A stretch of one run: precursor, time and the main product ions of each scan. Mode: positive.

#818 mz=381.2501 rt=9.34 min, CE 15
171.1025:100
216.1268:50
314.2836:46
341.0211:43
166.1238:43
212.1008:42
240.2348:39
154.0863:38
324.3277:38
133.0883:34
180.0843:34
251.1264:30
196.1435:29
322.2147:28
336.1068:27
114.0941:27
211.1220:26
338.3038:26
297.2010:25
125.0633:24
294.8552:24
110.0614:23
295.1187:22
116.1059:21
122.0944:21
169.0950:20
211.1805:20
224.1214:20
243.1525:20
252.0529:20
341.2063:20
165.0997:19
230.1212:19
170.0950:18
229.1712:18
189.1515:18

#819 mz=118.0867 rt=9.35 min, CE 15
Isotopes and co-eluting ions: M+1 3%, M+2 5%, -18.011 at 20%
118.0901:100
118.1846:53

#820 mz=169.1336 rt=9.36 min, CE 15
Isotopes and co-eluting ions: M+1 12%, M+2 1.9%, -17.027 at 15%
169.1337:100
128.0932:89
139.0579:74
154.0329:66
142.1443:62
141.0697:61
153.1398:58
124.0846:53
152.1185:52
155.0289:45
127.9405:37

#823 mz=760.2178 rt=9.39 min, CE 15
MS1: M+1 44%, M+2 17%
281.0504:100
282.0509:46
283.0485:40
147.0658:33
207.0320:28
341.0180:28
342.0196:25
343.0171:22
221.0857:22
504.1087:18
245.9843:18
355.0704:15
430.0918:15
415.0350:15
326.9673:12
356.0718:11
760.2121:10
327.9649:9
328.9666:9
284.0459:9
266.9992:9
431.0840:8
222.0842:8
223.0810:8
417.0369:8
209.0327:7
268.9964:7
267.9982:7
357.0644:7
208.0370:6
265.0199:6
418.0341:5
503.1080:5
148.0691:5
342.0099:5
429.0851:5

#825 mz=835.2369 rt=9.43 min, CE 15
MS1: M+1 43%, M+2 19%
357.0673:100
281.0495:69
356.0703:68
355.0713:62
221.0856:45
282.0482:35
283.0483:34
281.0570:33
342.0143:27
266.9974:26
282.0544:24
223.0789:22
341.0161:21
343.0116:20
358.0692:20
835.2411:17
326.9626:13
355.0624:13
148.0662:12
222.0884:12
207.0336:11
417.0330:11
208.0334:10
358.0764:10
268.9973:10
359.0589:9
268.0000:9
344.0182:9
418.0383:9
400.9893:9
223.0872:9
147.0646:9
328.9665:9
431.0922:8
149.0664:8
268.0079:8

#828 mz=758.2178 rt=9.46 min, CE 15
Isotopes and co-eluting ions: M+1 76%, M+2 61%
281.0510:100
341.0166:43
282.0506:28
221.0847:27
147.0656:23
207.0325:21
326.9656:21
266.9995:18
342.0173:18
355.0702:13
758.2194:13
283.0470:12
503.1050:11
429.0861:10
415.0410:9
356.0719:7
430.0883:7
415.0299:7
149.0451:6
222.0840:6
431.0847:6
416.0379:6
504.1087:5
324.9856:5
343.0200:4
284.0475:4
283.0559:4
208.0313:3
265.0192:3
400.9809:3

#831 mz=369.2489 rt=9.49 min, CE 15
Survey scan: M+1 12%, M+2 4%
369.2523:100
268.2643:88
324.3252:48
269.2643:46
241.1498:33
283.2678:26
267.0040:24
136.0639:21
216.1295:19
327.9619:17
262.1390:17
100.1136:16
168.1033:15
279.1856:14
350.9762:14
120.0480:14
241.1626:13
148.1127:13
241.1556:13
196.1037:12
260.1338:12
126.0935:12
328.9771:11
353.1106:11
355.0649:11
174.0691:11
200.1223:11
206.0855:11
302.2509:11
103.0706:10
128.0619:10
196.2057:10
242.1517:10
250.9760:10
266.0260:10
334.2162:10

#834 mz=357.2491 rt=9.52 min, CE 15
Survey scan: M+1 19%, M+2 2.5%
357.2502:100
229.1544:38
229.1499:20
268.3000:15
124.0778:10
142.0870:9
168.0887:9
207.1103:8
179.1175:7
156.1019:5
129.1032:4
252.9670:4
298.1721:4
324.9857:4
224.1362:3
230.1594:3
326.9702:3
242.1505:3
270.1823:3
242.1405:3
113.0698:3
128.0734:3
119.0868:3
155.1199:3
121.0633:3
155.1248:3
155.1133:3
200.9295:2
113.0734:2
165.0626:2
142.0823:2
114.0545:2
284.8425:2
258.1769:2
271.0051:2
134.0978:2

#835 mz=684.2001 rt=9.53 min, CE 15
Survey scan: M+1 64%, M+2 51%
341.0173:100
266.9984:34
207.0331:29
429.0827:27
342.0171:27
355.0699:24
430.0884:21
221.0868:19
147.0655:18
324.9847:17
429.0929:16
281.0498:15
343.0142:12
431.0880:10
401.9869:8
208.0332:8
221.0797:7
222.0856:7
267.9992:7
684.2004:7
400.9822:7
225.0459:6
357.0714:5
475.0102:5
402.9820:5
356.0762:5
343.0246:4
149.0475:4
296.1056:3
268.9989:3
400.9922:3

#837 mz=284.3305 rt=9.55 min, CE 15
284.3314:100
250.9654:16
195.1525:14
100.0770:13
273.8392:12
247.1454:12
133.0615:10
265.1207:10
190.1418:9
280.8696:8
140.0698:7
224.9184:7
176.1243:7
207.9943:6
209.0777:6
214.1669:6
148.0760:6
190.0898:6
122.0971:6
137.1187:6
247.2510:6
248.1387:6
248.9941:6
252.9704:6
177.0904:5
193.1318:5
155.0872:5
149.0957:5
133.0865:5
267.1636:5
187.1461:5
154.0899:5
151.0515:5
212.0548:5
159.1139:4
181.1022:4

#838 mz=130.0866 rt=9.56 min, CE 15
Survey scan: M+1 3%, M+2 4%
121.4433:100
128.0642:55

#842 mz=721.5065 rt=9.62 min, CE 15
176.8768:100
374.9304:66
716.5610:65
212.1387:61
544.3583:56
262.0521:55
659.9814:52
667.0858:52
595.4343:51
657.3905:51
541.2889:49
688.4681:49
703.1332:49
112.0766:45
129.0673:42
253.1857:42
455.2932:39
576.2744:39
581.2271:38
601.7704:38
154.1225:36
247.9675:36
283.2642:36
355.1116:36
425.3300:35
620.2574:35
493.5310:34
705.5541:34
376.2908:32
696.5598:32
163.1169:31
200.0562:31
359.3561:31
366.0928:31
551.0688:31
701.9910:31

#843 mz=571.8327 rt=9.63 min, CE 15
237.1331:100
138.1031:98
161.1138:90
205.1025:79
508.2538:79
199.1077:76
460.0248:76
123.0800:73
196.1352:73
550.8403:71
474.3006:68
112.0849:66
255.2117:66
444.7206:65
184.0723:63
149.1299:62
308.1676:62
496.3116:62
161.1327:60
523.3325:60
135.0586:58
548.1716:57
549.8121:57
371.2533:54
478.2697:54
453.3988:47
280.1755:46
435.2892:46
524.3329:44
553.2326:44
237.1246:43
465.7865:43
157.1051:41
181.0671:41
345.2229:41
402.7628:41

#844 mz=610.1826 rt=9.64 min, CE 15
355.0680:100
266.9992:55
221.0859:41
281.0525:37
268.9940:31
267.9993:25
357.0621:23
400.9834:20
356.0696:19
415.0335:16
266.9903:13
207.0326:12
311.2964:12
401.9857:12
500.9086:11
400.9912:11
282.0477:10
402.9704:10
222.0840:10
590.1608:9
358.0749:9
510.3252:9
583.9700:9
265.0113:9
281.0431:9
149.0440:8
567.3537:8
221.0793:8
560.2288:8
181.0956:8
380.1830:8
385.9518:8
602.3120:7
402.9875:7
223.1566:7
265.0311:7

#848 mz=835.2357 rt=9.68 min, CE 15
357.0688:100
355.0687:98
281.0500:91
356.0706:79
223.0811:70
221.0849:68
283.0500:51
343.0166:45
266.9987:43
147.0659:42
222.0866:30
341.0157:28
207.0335:21
835.2359:20
282.0487:19
342.0160:18
282.0547:17
266.9937:15
267.9979:15
269.0020:14
341.0232:12
419.0262:11
149.0637:11
150.0478:11
359.0752:11
359.0628:11
148.0670:10
209.0280:10
268.0097:9
284.0482:9
358.0682:9
328.9598:9
602.0372:9
503.1115:8
326.9624:8
208.0323:8

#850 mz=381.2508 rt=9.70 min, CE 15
211.1795:100
249.0191:91
123.1203:78
155.0736:73
214.1152:70
240.2298:70
242.2409:70
120.9982:70
212.1069:64
324.9866:60
222.1481:57
321.2494:57
193.8155:56
174.1616:54
152.0585:51
276.0621:51
324.2535:51
381.2556:47
155.0860:47
144.0816:46
164.1083:46
224.7796:46
175.0452:42
356.8022:42
170.0971:41
177.9655:39
225.1271:39
176.1254:38
225.0877:38
230.0748:38
325.9903:38
341.0132:38
155.0794:36
194.0897:36
325.2317:36
345.1904:36

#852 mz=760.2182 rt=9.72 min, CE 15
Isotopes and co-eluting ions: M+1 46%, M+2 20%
281.0509:100
282.0518:51
283.0497:44
341.0167:40
147.0663:30
342.0190:24
221.0818:20
760.2164:17
326.9666:17
207.0307:16
343.0164:15
355.0680:15
208.0316:14
417.0263:12
222.0872:10
266.9981:9
223.0820:9
207.0370:9
415.0294:9
356.0668:8
148.0668:8
268.9951:8
222.0815:7
504.0966:7
147.0618:7
416.0292:7
268.0044:7
267.9966:6
417.0410:5
150.0427:5
430.1010:5
327.9610:5
416.0422:5
429.0878:5
431.0865:5
432.0818:5

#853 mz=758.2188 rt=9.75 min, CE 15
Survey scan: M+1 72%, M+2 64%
281.0504:100
341.0184:39
221.0840:29
282.0514:26
147.0663:22
207.0312:16
342.0172:14
355.0673:14
415.0351:13
429.0894:13
266.9987:12
758.2208:11
283.0488:10
356.0681:10
503.1060:9
326.9661:9
326.9598:8
149.0441:7
343.0149:6
299.0607:6
222.0853:6
416.0318:5
355.0739:5
400.9853:5
324.9844:5
504.1086:5
265.0200:4
430.0867:4
505.1054:4
295.1016:4
415.0448:4

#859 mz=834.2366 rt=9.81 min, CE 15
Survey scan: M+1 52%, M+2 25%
355.0683:100
281.0503:88
356.0699:82
357.0675:64
221.0842:59
282.0503:39
266.9981:38
207.0312:34
222.0856:31
283.0486:28
147.0658:27
341.0185:24
267.9985:21
834.2267:21
356.0786:16
343.0150:16
358.0680:15
326.9661:14
148.0670:13
342.0201:13
400.9833:12
429.0878:12
417.0316:12
223.0812:11
208.0353:9
430.0864:9
402.9786:9
416.0342:8
268.9951:8
834.2432:8
149.0441:8
328.9627:8
269.0029:7
415.0352:7
418.0322:6
209.0281:5

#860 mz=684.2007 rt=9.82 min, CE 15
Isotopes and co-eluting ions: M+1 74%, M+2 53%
341.0174:100
429.0868:38
221.0846:30
207.0329:28
355.0686:27
342.0172:25
147.0653:23
266.9986:22
343.0186:20
324.9867:18
430.0916:14
684.2013:12
281.0453:12
281.0533:10
221.0802:10
400.9916:9
267.9963:7
343.0089:6
430.0822:5
401.9827:5
208.0348:5
282.0543:4
618.3474:4
431.0916:4
149.0453:4
356.0763:3
400.9760:3
148.0649:3
222.0920:3
209.0277:3
298.1325:3

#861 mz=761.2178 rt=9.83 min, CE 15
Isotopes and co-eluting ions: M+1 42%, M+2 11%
283.0498:100
281.0501:86
343.0166:62
282.0514:59
222.0849:40
341.0178:40
221.0863:25
342.0186:23
431.0866:22
326.9687:20
356.0722:20
207.0346:20
327.9622:19
284.0509:17
344.0117:17
208.0313:16
355.0669:15
418.0335:15
223.0840:15
147.0638:15
506.1052:14
738.8779:12
357.0655:12
329.9610:11
224.0803:11
429.0886:11
149.0450:10
634.5247:10
417.0375:9
505.1115:8
707.4052:8
504.1035:7
402.9830:7
628.1950:7
325.9873:6
269.9975:6

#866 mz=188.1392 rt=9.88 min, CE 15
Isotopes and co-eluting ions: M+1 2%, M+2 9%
143.1199:100
118.0586:29
107.0851:21
162.0932:21
109.0405:18
100.0729:18
175.1001:18
121.0751:18
118.0669:17
119.1040:17
122.0703:15
174.0979:14
134.0599:14
130.0666:12
144.1235:12
137.1086:12
128.1064:11
171.0628:11
174.1056:11
150.0484:10
112.1127:9
149.0811:9
165.0709:9
176.1069:9
173.0715:8

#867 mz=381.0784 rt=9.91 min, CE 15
154.0693:100
228.1456:99
132.0846:91
214.1142:67
324.2473:67
140.1107:66
270.0656:61
217.0783:59
364.2524:59
240.2303:54
185.1007:53
105.0727:51
282.2560:50
112.0907:49
294.2415:49
279.1202:47
194.1255:46
317.1883:44
367.1095:44
324.9868:43
224.1345:40
262.1370:40
324.1711:40
160.1134:40
366.1727:39
315.1521:37
373.6617:37
366.2390:36
113.0621:34
249.1562:34
167.0817:33
241.1797:33
250.8013:33
253.1628:33
323.2509:33
337.3663:33

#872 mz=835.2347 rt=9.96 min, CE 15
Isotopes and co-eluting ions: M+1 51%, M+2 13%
355.0696:100
281.0505:68
283.0504:55
357.0658:52
221.0861:40
267.0004:32
341.0162:29
835.2330:29
282.0526:28
147.0683:27
356.0674:27
343.0128:26
221.0798:19
342.0165:18
223.0807:18
222.0851:17
267.9970:16
356.0769:15
147.0641:14
207.0311:13
358.0663:13
357.0755:12
328.9608:10
284.0495:9
268.9998:8
209.0310:8
415.0373:8
326.9695:8
505.1111:8
359.0689:8
804.9122:7
835.2469:7
360.0639:7
691.0905:7
431.0844:6
210.8110:6

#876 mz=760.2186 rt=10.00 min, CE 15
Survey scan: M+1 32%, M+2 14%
281.0505:100
282.0498:43
283.0492:42
341.0169:37
147.0653:30
342.0175:30
221.0836:29
343.0130:27
355.0676:23
207.0339:17
760.2210:16
327.9659:16
357.0669:13
416.0366:12
417.0332:12
267.0020:10
505.1045:10
328.9622:9
429.0920:9
207.0287:9
268.9959:9
267.9973:8
356.0692:8
431.0852:8
223.0799:8
506.1102:8
324.9883:8
415.0385:7
326.9660:7
344.0143:7
284.0516:6
415.0312:6
266.9930:6
430.0870:5
149.0452:5
223.0842:5

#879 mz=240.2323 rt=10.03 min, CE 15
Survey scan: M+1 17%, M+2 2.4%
240.2330:100
155.1208:60
163.1219:43
184.0905:37
120.0710:37
147.0547:36
226.1250:36
150.1250:34
194.0907:33
208.0760:33
125.0933:32
189.1432:31
148.0837:29
127.0509:26
126.0900:25
122.0726:23
136.0766:22
148.0648:21
199.0965:20
205.0863:20
207.1441:20
123.1182:19
136.0426:19
141.0727:19
177.0344:19
181.1338:19
153.0689:18
122.0823:17
182.1119:17
193.1006:17
195.1163:17
204.0668:16
194.1151:15
200.0593:15
173.0945:14
151.1218:13

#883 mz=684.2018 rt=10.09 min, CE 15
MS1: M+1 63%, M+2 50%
341.0167:100
429.0896:56
221.0837:56
355.0688:37
207.0331:33
147.0653:26
281.0480:25
266.9994:23
342.0140:20
207.0288:17
401.9855:12
324.9887:12
222.0853:11
343.0092:11
684.1928:9
149.0454:9
342.0219:8
430.0941:8
356.0742:8
430.0851:8
282.0551:7
343.0212:7
357.0633:6
268.9984:6
400.9815:6
208.0325:6
431.0925:5
267.9986:5
431.0778:5
225.0483:5
684.2083:4
358.0732:4
267.0070:4
325.9845:4
344.0194:4
655.2544:4

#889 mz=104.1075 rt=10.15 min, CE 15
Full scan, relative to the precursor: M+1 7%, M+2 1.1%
104.1072:100

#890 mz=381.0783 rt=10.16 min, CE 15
136.0646:100
222.0422:69
132.9438:64
364.2510:60
185.1276:56
212.1059:51
232.1127:51
282.1975:51
289.1059:51
110.0718:47
257.1083:47
308.1702:47
221.1410:45
102.0525:43
164.9166:42
214.0912:42
124.0891:40
200.0686:40
244.1503:40
115.0861:39
102.0943:38
253.1706:38
252.1423:36
136.0751:35
264.0534:35
170.1026:34
200.1438:34
218.1481:34
240.2303:34
360.2038:34
265.1100:32
163.0416:31
180.1010:31
183.1029:31
236.1792:31
367.2270:31

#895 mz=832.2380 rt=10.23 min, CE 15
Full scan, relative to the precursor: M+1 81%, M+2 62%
355.0689:100
281.0504:58
221.0844:48
356.0702:30
341.0168:28
266.9998:27
282.0518:21
207.0325:16
147.0664:16
357.0671:14
222.0852:13
281.0573:13
415.0347:13
832.2372:12
283.0496:12
326.9656:11
267.9999:8
400.9834:6
401.9794:6
429.0905:5
416.0368:5
208.0350:5
430.0887:5
299.0599:5
429.0804:5
268.9961:5
324.9840:4
149.0444:4
503.1052:4
417.0317:4
342.0150:4
223.0819:3

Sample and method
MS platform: Waters SYNAPT G2-S
